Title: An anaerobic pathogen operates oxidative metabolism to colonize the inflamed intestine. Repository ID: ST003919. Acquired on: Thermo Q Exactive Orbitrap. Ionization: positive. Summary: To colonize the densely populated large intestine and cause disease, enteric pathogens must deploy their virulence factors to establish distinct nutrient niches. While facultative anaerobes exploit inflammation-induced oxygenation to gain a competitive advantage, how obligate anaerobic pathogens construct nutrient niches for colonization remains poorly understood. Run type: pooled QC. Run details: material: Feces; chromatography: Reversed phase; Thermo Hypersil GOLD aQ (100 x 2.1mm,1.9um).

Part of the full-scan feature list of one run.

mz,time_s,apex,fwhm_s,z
82.538,2,3.9e5,2,-
134.081,2,7.6e5,1,-
90.526,2,7.1e5,1,-
83.061,2,4.9e5,1,1
76.039,3,4.0e5,1,-
83.061,3,5.1e5,1,-
83.061,3,4.8e5,1,-
125.986,4,3.9e5,2,-
83.061,4,5.1e5,1,-
99.055,5,4.1e5,2,-
82.538,5,3.7e5,3,-
90.526,5,7.2e5,4,-
141.959,5,1.4e6,6,-
83.061,5,5.4e5,1,-
134.081,6,8.3e5,4,-
85.085,7,1.7e6,4,-
82.538,7,3.7e5,1,-
83.061,7,5.0e5,2,-
162.998,7,3.8e5,2,-
141.959,8,1.3e6,1,-
99.055,8,4.0e5,3,-
82.538,8,3.9e5,2,-
106.086,8,9.8e5,10,-
134.081,8,8.2e5,3,-
125.986,8,3.8e5,5,-
90.526,8,7.4e5,2,-
90.526,9,6.8e5,1,-
82.538,9,3.6e5,1,-
139.982,9,3.7e5,3,-
76.039,10,4.4e5,1,-
141.959,10,1.3e6,2,-
82.538,10,3.7e5,3,-
90.526,10,6.6e5,1,-
83.061,11,5.5e5,2,1
125.986,11,3.7e5,2,-
134.081,11,8.0e5,2,-
99.055,11,4.2e5,4,-
141.959,11,1.3e6,2,1
90.526,12,6.9e5,2,-
99.055,13,4.1e5,8,-
141.959,13,1.2e6,1,-
82.538,14,3.6e5,1,-
90.526,14,7.6e5,1,-
162.998,14,4.0e5,9,-
125.986,14,3.7e5,1,-
83.061,14,5.2e5,3,-
141.959,14,1.3e6,2,-
82.538,15,3.5e5,1,-
106.086,15,9.8e5,11,-
134.081,15,8.0e5,4,-
76.039,15,4.6e5,11,-
82.538,15,3.8e5,1,-
90.526,16,6.8e5,1,-
125.986,16,3.6e5,3,-
90.526,16,7.0e5,1,-
83.061,16,5.4e5,4,-
89.507,16,4.9e5,7,-
139.982,17,3.6e5,8,-
141.959,18,1.3e6,2,-
125.986,18,3.8e5,2,-
90.526,18,6.8e5,1,-
82.538,18,3.7e5,3,-
90.526,19,6.8e5,2,-
83.061,19,5.4e5,1,1
89.507,19,5.0e5,3,-
125.986,19,3.7e5,1,-
158.961,20,4.8e5,3,-
141.959,20,1.3e6,4,-
134.081,21,7.5e5,1,-
76.039,22,4.5e5,2,-
89.507,22,3.7e5,2,-
134.081,22,8.0e5,2,-
82.538,22,4.0e5,2,-
76.039,23,4.6e5,3,-
89.507,23,3.5e5,1,-
141.959,23,1.1e6,1,-
158.961,23,4.7e5,3,-
82.538,23,3.8e5,2,-
125.986,24,3.7e5,5,-
85.085,24,1.5e6,1,-
141.959,24,1.3e6,2,-
134.081,24,7.9e5,2,-
89.507,24,5.1e5,4,-
158.961,24,5.0e5,6,-
83.061,25,4.4e5,2,-
162.998,26,4.1e5,10,-
83.061,26,4.4e5,1,-
82.538,27,3.7e5,4,-
141.959,27,1.3e6,3,-
125.986,28,3.7e5,3,-
90.526,28,7.2e5,5,-
162.998,28,3.9e5,5,-
83.061,29,5.7e5,4,1
89.507,29,4.6e5,4,-
134.081,29,8.1e5,1,-
158.961,30,6.0e5,1,-
90.526,30,7.2e5,1,-
82.538,30,3.7e5,2,-
141.959,31,1.2e6,1,1
125.986,31,3.7e5,2,-
139.982,31,3.7e5,19,-
141.959,32,1.2e6,1,-
134.081,32,8.0e5,1,-
83.061,32,4.8e5,1,-
82.538,32,3.6e5,2,-
158.961,32,4.7e5,2,-
134.081,32,8.2e5,9,-
90.526,32,6.9e5,1,-
83.061,33,4.7e5,1,-
83.061,34,4.8e5,1,-
162.998,34,3.8e5,4,-
89.507,34,5.1e5,1,-
83.061,34,5.4e5,2,-
125.986,34,3.7e5,3,-
90.526,35,7.4e5,3,-
99.055,35,4.0e5,5,-
83.061,36,4.6e5,1,-
141.959,36,1.2e6,1,-
162.998,36,3.7e5,1,-
83.061,36,4.8e5,1,-
141.959,37,1.2e6,1,-
82.538,38,3.9e5,6,-
90.526,38,7.1e5,2,-
99.055,38,4.0e5,6,-
83.061,38,5.2e5,4,1
141.959,38,1.3e6,2,-
89.507,38,4.3e5,5,-
106.086,39,9.7e5,11,-
158.961,39,5.8e5,20,-
76.039,40,4.2e5,5,-
125.986,40,4.3e5,5,-
82.538,41,3.5e5,1,-
90.526,41,7.5e5,4,-
125.986,42,3.4e5,1,-
76.039,42,4.3e5,1,-
82.538,42,3.6e5,2,-
76.039,42,3.9e5,1,-
141.959,43,1.2e6,3,-
134.081,43,8.1e5,6,-
162.998,43,4.0e5,6,-
125.986,43,3.7e5,2,-
82.538,43,3.9e5,1,-
99.055,43,3.9e5,2,-
76.039,43,4.0e5,1,-
83.061,44,5.3e5,2,-
141.959,44,1.2e6,1,-
82.538,44,3.7e5,2,-
125.986,45,3.6e5,1,-
83.061,45,5.2e5,1,1
99.055,45,3.9e5,2,-
76.039,46,4.1e5,4,1
141.959,46,1.2e6,2,-
106.086,46,9.2e5,2,-
99.056,46,3.8e5,1,-
139.982,46,3.7e5,16,-
118.086,47,2.9e6,6,-
134.081,48,7.5e5,7,-
83.061,48,5.5e5,4,-
263.659,49,5.1e5,6,1
270.666,49,6.6e5,6,-
180.780,51,9.1e5,6,-
289.487,51,5.0e5,5,3
138.108,52,2.2e6,7,-
168.026,52,2.0e6,7,-
171.100,52,1.7e6,6,-
129.594,52,1.6e6,5,-
206.619,52,1.3e6,7,2
308.218,52,1.2e6,6,-
275.208,52,1.0e6,7,-
199.611,52,9.6e5,7,-
160.181,52,9.2e5,5,-
259.213,52,8.1e5,6,-
147.162,52,7.6e5,5,-
202.191,52,7.4e5,7,-
126.999,52,5.6e5,8,-
195.129,52,4.4e5,6,-
202.634,52,4.2e5,7,-
341.150,52,3.9e5,5,-
284.172,52,3.8e5,6,-
243.182,52,3.6e5,6,-
240.979,52,3.4e5,5,-
152.111,53,2.2e6,7,2
72.081,53,1.9e6,7,-
112.112,53,1.8e6,5,-
228.614,53,1.5e6,7,-
156.593,53,1.5e6,7,-
173.626,53,1.3e6,6,-
105.003,53,1.0e6,6,-
186.634,53,7.5e5,7,-
166.618,53,7.5e5,6,-
187.629,53,7.3e5,7,-
145.955,53,6.3e5,7,-
72.009,53,6.1e5,8,-
156.014,53,5.8e5,7,-
184.003,53,5.7e5,5,-
181.624,53,5.7e5,5,-
143.597,53,5.6e5,6,-
188.632,53,5.5e5,6,-
142.977,53,5.2e5,7,-
194.975,53,4.7e5,6,-
